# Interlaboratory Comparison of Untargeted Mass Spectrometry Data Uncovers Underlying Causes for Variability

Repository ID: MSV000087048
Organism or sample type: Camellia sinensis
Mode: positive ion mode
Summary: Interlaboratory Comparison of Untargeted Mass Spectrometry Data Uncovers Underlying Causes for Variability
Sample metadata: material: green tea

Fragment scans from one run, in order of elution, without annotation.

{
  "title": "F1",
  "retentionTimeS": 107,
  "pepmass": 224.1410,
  "peakList": {"79.055": 8,"93.071": 32,"97.969": 18,"101.950": 6,"113.963": 7,"119.049": 5,"121.065": 21,"141.961": 4,"165.055": 100,"166.060": 6}
}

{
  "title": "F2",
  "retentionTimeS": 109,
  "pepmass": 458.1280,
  "peakList": {"138.056": 37,"139.040": 100,"140.044": 7,"153.019": 16,"163.038": 6,"180.066": 15,"288.087": 33,"289.088": 8,"320.076": 53,"321.082": 11}
}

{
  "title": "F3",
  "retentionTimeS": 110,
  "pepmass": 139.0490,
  "peakList": {"60.986": 9,"76.995": 10,"93.034": 10,"98.962": 82,"98.986": 29,"100.957": 37,"102.013": 100,"111.043": 22,"121.028": 74,"121.974": 14}
}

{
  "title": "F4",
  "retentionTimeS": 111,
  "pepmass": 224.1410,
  "peakList": {"79.054": 13,"91.054": 7,"93.070": 46,"97.969": 14,"101.952": 6,"119.049": 6,"121.065": 35,"141.959": 13,"165.055": 100,"166.060": 12}
}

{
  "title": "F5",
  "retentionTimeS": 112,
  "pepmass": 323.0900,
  "peakList": {"139.040": 87,"151.040": 25,"161.021": 82,"163.036": 38,"181.049": 47,"185.042": 100,"203.053": 32,"259.062": 29,"269.046": 79,"287.055": 62}
}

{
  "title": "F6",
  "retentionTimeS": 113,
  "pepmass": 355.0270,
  "peakList": {"139.040": 100,"145.049": 19,"163.038": 14,"164.967": 33,"210.966": 11,"248.987": 13,"295.075": 9,"314.998": 20,"317.982": 27,"337.003": 19}
}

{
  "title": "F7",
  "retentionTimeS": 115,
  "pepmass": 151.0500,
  "peakList": {"72.937": 36,"77.039": 10,"95.049": 8,"105.036": 8,"111.969": 9,"113.965": 77,"123.045": 100,"124.049": 8,"133.029": 61,"135.044": 12}
}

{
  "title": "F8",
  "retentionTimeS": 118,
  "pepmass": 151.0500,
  "peakList": {"72.938": 48,"111.968": 8,"111.984": 6,"113.964": 100,"123.046": 12,"133.028": 6}
}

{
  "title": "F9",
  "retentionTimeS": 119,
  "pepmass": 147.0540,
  "peakList": {"91.055": 38,"119.050": 100,"120.054": 11,"123.045": 7}
}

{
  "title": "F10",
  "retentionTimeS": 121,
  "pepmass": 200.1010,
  "peakList": {"84.963": 10,"96.961": 100,"112.958": 15,"113.962": 10,"116.927": 10,"117.936": 88,"139.039": 15,"140.953": 17,"158.962": 21,"160.992": 9}
}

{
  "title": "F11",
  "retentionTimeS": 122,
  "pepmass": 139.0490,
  "peakList": {"83.050": 11,"86.004": 22,"93.035": 15,"97.033": 12,"97.968": 11,"98.960": 85,"98.985": 33,"100.960": 11,"102.013": 100,"111.044": 75}
}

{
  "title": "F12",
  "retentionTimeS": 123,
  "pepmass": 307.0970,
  "peakList": {"139.040": 100,"140.043": 10,"151.038": 5,"163.040": 12,"169.050": 5,"181.051": 11}
}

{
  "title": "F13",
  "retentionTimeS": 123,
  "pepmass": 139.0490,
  "peakList": {"60.985": 17,"93.035": 39,"98.962": 90,"98.984": 47,"100.957": 36,"102.014": 100,"111.044": 36,"113.957": 12,"121.029": 15,"121.971": 15}
}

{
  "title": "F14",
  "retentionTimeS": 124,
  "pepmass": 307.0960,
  "peakList": {"112.076": 5,"139.040": 100,"140.045": 10,"151.039": 5,"163.039": 12,"166.085": 5,"169.050": 5,"181.051": 8}
}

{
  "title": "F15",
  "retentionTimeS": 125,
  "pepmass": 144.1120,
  "peakList": {"71.049": 17,"84.044": 20,"84.081": 30,"112.076": 100,"113.080": 8}
}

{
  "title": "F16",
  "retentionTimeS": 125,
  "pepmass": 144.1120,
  "peakList": {"71.049": 15,"84.045": 22,"84.081": 31,"112.076": 100,"112.107": 4,"113.079": 8}
}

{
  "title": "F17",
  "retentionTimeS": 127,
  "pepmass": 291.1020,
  "peakList": {"112.076": 8,"118.084": 15,"123.045": 20,"139.040": 82,"147.045": 8,"149.111": 9,"150.110": 100,"165.056": 12,"233.047": 8,"275.053": 11}
}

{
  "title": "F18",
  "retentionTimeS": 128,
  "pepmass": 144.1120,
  "peakList": {"71.050": 18,"84.045": 23,"84.081": 35,"112.076": 100,"113.080": 9}
}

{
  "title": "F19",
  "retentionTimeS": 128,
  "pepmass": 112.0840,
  "peakList": {"72.937": 10,"84.045": 100,"84.082": 9,"85.047": 6}
}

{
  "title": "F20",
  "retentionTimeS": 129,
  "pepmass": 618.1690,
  "peakList": {"151.039": 16,"153.018": 5,"163.039": 21,"301.071": 100,"302.074": 22,"319.081": 57,"320.086": 10,"321.057": 7,"471.091": 82,"472.095": 18}
}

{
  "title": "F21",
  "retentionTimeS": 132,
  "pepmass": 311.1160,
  "peakList": {"153.020": 4,"163.040": 10,"194.079": 100,"195.085": 7,"214.061": 6,"223.068": 4,"249.009": 15,"251.022": 33,"251.992": 10}
}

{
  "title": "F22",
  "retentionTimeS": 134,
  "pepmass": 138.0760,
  "peakList": {"69.045": 14,"83.061": 27,"98.961": 22,"98.985": 8,"100.957": 5,"109.040": 11,"110.072": 100,"111.057": 5,"111.074": 9,"123.044": 21}
}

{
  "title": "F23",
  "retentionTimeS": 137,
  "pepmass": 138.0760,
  "peakList": {"69.045": 14,"83.061": 41,"93.032": 13,"96.962": 9,"98.962": 55,"98.985": 14,"100.957": 14,"110.072": 100,"111.050": 17,"121.030": 10}
}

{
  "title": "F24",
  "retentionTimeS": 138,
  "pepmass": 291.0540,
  "peakList": {"116.961": 19,"123.044": 31,"139.040": 100,"145.052": 12,"147.046": 22,"163.036": 15,"202.059": 12,"231.065": 21,"245.046": 14,"277.070": 21}
}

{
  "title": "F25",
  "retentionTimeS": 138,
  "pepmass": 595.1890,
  "peakList": {"409.092": 27,"427.102": 31,"439.103": 25,"457.113": 100,"458.116": 26,"475.123": 29,"511.124": 25,"541.135": 29,"559.145": 33,"577.155": 30}
}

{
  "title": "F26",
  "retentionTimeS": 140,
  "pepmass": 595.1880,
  "peakList": {"379.079": 28,"409.091": 26,"415.100": 27,"427.099": 27,"433.112": 63,"439.102": 25,"457.113": 100,"475.119": 31,"523.126": 28,"577.155": 31}
}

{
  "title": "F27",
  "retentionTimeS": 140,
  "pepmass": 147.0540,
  "peakList": {"91.055": 41,"119.050": 100,"120.053": 9}
}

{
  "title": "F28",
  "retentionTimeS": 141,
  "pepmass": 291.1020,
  "peakList": {"123.045": 45,"139.040": 100,"140.042": 9,"147.044": 18,"165.056": 23,"207.065": 16}
}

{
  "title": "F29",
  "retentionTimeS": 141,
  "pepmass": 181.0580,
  "peakList": {"97.969": 100,"98.965": 19,"100.931": 7,"113.966": 9,"139.004": 5,"141.958": 38,"143.955": 4,"163.037": 7,"165.019": 7}
}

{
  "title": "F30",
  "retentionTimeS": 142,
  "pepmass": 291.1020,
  "peakList": {"123.045": 45,"139.040": 100,"139.074": 5,"140.043": 8,"147.045": 16,"165.055": 21,"207.066": 15}
}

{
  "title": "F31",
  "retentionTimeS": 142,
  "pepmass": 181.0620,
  "peakList": {"97.969": 100,"98.963": 14,"100.934": 9,"113.964": 10,"135.044": 10,"139.039": 27,"141.960": 29,"151.041": 10,"153.057": 14,"163.039": 23}
}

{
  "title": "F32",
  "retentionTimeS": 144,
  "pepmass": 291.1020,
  "peakList": {"123.045": 44,"139.040": 100,"140.043": 10,"147.044": 16,"165.055": 22,"207.065": 15}
}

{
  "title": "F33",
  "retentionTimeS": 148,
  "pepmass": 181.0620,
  "peakList": {"95.973": 7,"97.969": 100,"98.962": 21,"100.931": 7,"100.957": 9,"113.963": 13,"139.041": 10,"141.959": 42,"163.040": 9,"165.019": 14}
}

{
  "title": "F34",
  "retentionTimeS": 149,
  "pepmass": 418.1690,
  "peakList": {"112.077": 8,"139.040": 7,"205.050": 16,"250.108": 100,"251.111": 14,"262.108": 19,"274.108": 7,"327.085": 12,"355.081": 10,"400.138": 23}
}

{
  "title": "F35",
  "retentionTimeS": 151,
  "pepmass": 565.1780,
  "peakList": {"379.081": 30,"409.092": 70,"427.103": 100,"428.105": 26,"445.109": 25,"481.113": 38,"499.124": 39,"511.124": 76,"529.134": 63,"547.145": 48}
}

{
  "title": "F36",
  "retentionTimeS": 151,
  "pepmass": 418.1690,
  "peakList": {"177.055": 5,"205.049": 14,"250.108": 100,"251.110": 16,"262.109": 11,"274.107": 5,"327.085": 5,"400.138": 13}
}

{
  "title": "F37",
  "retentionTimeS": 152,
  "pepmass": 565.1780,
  "peakList": {"379.082": 24,"409.092": 68,"427.103": 100,"428.106": 26,"481.113": 32,"499.124": 30,"511.124": 67,"512.127": 21,"529.134": 47,"547.145": 34}
}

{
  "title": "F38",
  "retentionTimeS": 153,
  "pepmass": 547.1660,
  "peakList": {"379.083": 28,"409.091": 44,"427.103": 100,"428.107": 20,"481.113": 47,"493.113": 27,"499.120": 33,"511.122": 84,"512.122": 26,"529.133": 59}
}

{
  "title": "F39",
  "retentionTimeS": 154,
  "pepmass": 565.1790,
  "peakList": {"379.082": 38,"409.092": 84,"427.103": 100,"457.110": 33,"469.114": 34,"481.113": 50,"499.125": 44,"511.124": 85,"529.134": 73,"547.145": 55}
}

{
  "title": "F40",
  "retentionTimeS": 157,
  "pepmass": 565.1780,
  "peakList": {"397.092": 78,"409.091": 64,"427.102": 61,"445.112": 72,"457.112": 77,"469.113": 83,"499.124": 66,"511.123": 80,"529.134": 100,"547.144": 91}
}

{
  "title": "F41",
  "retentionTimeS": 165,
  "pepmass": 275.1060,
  "peakList": {"107.049": 19,"125.025": 72,"139.039": 100,"149.059": 27,"165.940": 23,"192.959": 21,"193.929": 21,"195.938": 35,"201.050": 28,"217.052": 26}
}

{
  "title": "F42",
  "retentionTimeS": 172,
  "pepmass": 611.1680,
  "peakList": {"139.039": 51,"262.109": 100,"287.067": 19,"303.048": 92,"304.053": 20,"355.081": 28,"395.074": 23,"400.137": 50,"575.131": 26,"593.128": 24}
}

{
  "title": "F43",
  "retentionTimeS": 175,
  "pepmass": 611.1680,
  "peakList": {"123.045": 14,"139.037": 26,"153.022": 10,"303.050": 100,"304.052": 18,"443.111": 10,"494.998": 9,"496.014": 17,"574.008": 9,"611.162": 9}
}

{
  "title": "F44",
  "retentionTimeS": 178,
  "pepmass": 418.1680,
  "peakList": {"139.039": 10,"153.020": 17,"177.054": 5,"205.050": 27,"249.076": 10,"250.108": 100,"251.106": 21,"262.110": 17,"355.084": 9,"400.140": 19}
}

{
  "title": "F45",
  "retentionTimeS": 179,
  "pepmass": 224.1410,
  "peakList": {"60.080": 6,"79.055": 11,"93.070": 34,"94.073": 5,"97.970": 21,"101.951": 8,"121.065": 27,"141.959": 15,"165.055": 100,"166.060": 13}
}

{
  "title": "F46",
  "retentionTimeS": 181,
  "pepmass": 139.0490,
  "peakList": {"60.984": 21,"93.035": 28,"98.963": 100,"98.984": 45,"100.957": 41,"102.014": 100,"111.044": 22,"112.070": 15,"116.973": 12,"121.028": 26}
}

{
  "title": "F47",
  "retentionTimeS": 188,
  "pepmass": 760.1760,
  "peakList": {"139.040": 50,"153.018": 17,"422.089": 17,"574.099": 35,"591.112": 30,"592.106": 70,"593.111": 27,"742.139": 100,"743.142": 55,"744.151": 16}
}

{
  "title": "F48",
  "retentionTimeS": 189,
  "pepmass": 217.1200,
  "peakList": {"83.049": 9,"89.060": 4,"101.060": 9,"111.045": 51,"127.076": 6,"155.071": 100,"156.074": 9,"173.082": 65,"174.086": 6,"199.097": 7}
}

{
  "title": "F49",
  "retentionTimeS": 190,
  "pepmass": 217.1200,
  "peakList": {"83.050": 8,"89.060": 5,"101.060": 9,"111.045": 46,"155.071": 100,"156.074": 9,"173.082": 62,"174.085": 5,"177.091": 17,"199.096": 8}
}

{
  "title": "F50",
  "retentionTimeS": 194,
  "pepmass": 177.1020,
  "peakList": {"93.975": 15,"95.975": 17,"97.993": 19,"98.960": 100,"117.069": 20,"137.959": 15,"139.002": 20,"149.027": 28,"151.072": 38,"162.077": 15}
}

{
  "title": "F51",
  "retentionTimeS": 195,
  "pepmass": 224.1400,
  "peakList": {"79.055": 9,"93.070": 28,"97.968": 13,"101.950": 8,"121.066": 20,"122.069": 6,"141.958": 7,"163.073": 15,"165.055": 100,"166.060": 10}
}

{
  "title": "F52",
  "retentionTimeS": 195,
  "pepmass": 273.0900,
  "peakList": {"107.049": 19,"123.045": 100,"139.039": 52,"147.045": 32,"149.063": 17,"153.019": 52,"163.042": 12,"165.939": 27,"189.056": 12,"195.935": 38}
}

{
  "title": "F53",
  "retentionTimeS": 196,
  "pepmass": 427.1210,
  "peakList": {"107.050": 100,"108.053": 9,"139.040": 81,"140.042": 8,"149.061": 8,"151.041": 5,"153.019": 32,"257.081": 11,"275.092": 21,"276.095": 4}
}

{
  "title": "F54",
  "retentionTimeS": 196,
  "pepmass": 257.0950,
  "peakList": {"107.050": 100,"108.053": 7,"131.051": 6,"136.931": 12,"173.061": 6,"178.058": 6,"203.071": 5,"219.099": 7,"231.065": 13,"255.065": 17}
}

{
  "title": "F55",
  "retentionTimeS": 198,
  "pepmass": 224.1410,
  "peakList": {"58.065": 6,"79.053": 7,"93.071": 37,"97.969": 16,"101.951": 13,"119.051": 7,"121.065": 35,"163.075": 8,"165.055": 100,"166.059": 12}
}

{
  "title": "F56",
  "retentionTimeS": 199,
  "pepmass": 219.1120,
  "peakList": {"93.070": 17,"119.049": 35,"133.099": 23,"134.955": 45,"135.047": 19,"136.934": 100,"163.040": 35,"177.090": 17,"178.124": 72,"189.089": 22}
}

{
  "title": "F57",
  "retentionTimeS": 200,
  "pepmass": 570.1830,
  "peakList": {"217.049": 9,"238.107": 18,"250.106": 12,"262.108": 100,"263.110": 18,"327.087": 13,"355.082": 24,"356.082": 7,"400.139": 57,"401.143": 12}
}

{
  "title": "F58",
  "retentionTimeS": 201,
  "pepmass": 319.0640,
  "peakList": {"125.026": 38,"139.041": 39,"153.017": 60,"163.041": 63,"167.035": 80,"181.080": 46,"217.053": 52,"237.893": 38,"263.058": 100,"279.031": 63}
}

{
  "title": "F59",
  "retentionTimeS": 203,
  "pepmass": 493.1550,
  "peakList": {"139.040": 24,"147.047": 6,"153.018": 6,"163.041": 6,"331.083": 100,"332.082": 21}
}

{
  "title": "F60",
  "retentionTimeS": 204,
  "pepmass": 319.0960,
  "peakList": {"123.045": 13,"147.045": 28,"153.019": 11,"163.040": 13,"165.055": 19,"167.034": 100,"168.038": 11,"179.036": 6,"257.041": 4,"301.070": 6}
}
